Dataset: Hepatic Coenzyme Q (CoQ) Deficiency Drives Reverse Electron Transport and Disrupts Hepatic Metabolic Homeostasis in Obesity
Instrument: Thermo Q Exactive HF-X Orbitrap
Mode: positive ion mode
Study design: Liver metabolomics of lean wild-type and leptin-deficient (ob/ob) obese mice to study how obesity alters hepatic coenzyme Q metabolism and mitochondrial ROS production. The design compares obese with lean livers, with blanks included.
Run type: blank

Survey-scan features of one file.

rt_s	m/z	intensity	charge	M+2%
30	165.051	1.8e5	-	-
34	200.997	1.3e5	-	-
41	115.095	1.3e5	-	-
45	137.108	1.6e5	-	-
48	100.113	1.8e5	-	-
55	137.108	1.6e5	-	-
56	74.097	3.0e5	-	-
56	115.095	1.4e5	-	-
65	776.233	2.3e5	1	40
65	817.260	4.9e4	-	-
66	371.102	6.2e5	-	-
66	628.195	5.1e5	1	-
66	554.177	5.1e5	1	24
66	702.214	3.3e5	1	40
66	680.481	3.0e5	1	-
66	536.166	3.0e5	1	20
66	445.120	2.0e5	1	17
66	663.454	1.6e5	1	-
66	355.070	1.6e5	-	-
66	721.508	1.4e5	1	-
66	537.150	1.3e5	-	-
66	420.332	1.3e5	-	-
66	559.132	1.2e5	-	-
66	372.100	1.2e5	-	-
66	850.252	1.2e5	1	61
66	637.495	1.1e5	-	-
66	373.098	1.1e5	-	-
66	441.788	7.2e4	-	-
66	595.203	6.8e4	-	-
66	610.185	6.8e4	1	-
66	633.151	6.2e4	-	-
66	743.241	6.2e4	-	-
66	583.378	5.9e4	-	-
66	924.271	5.6e4	1	72
66	538.145	4.2e4	-	-
66	685.436	3.3e4	-	-
68	291.180	5.8e5	1	-
68	223.064	5.0e5	-	-
68	297.083	4.7e5	-	-
68	389.112	4.1e5	1	18
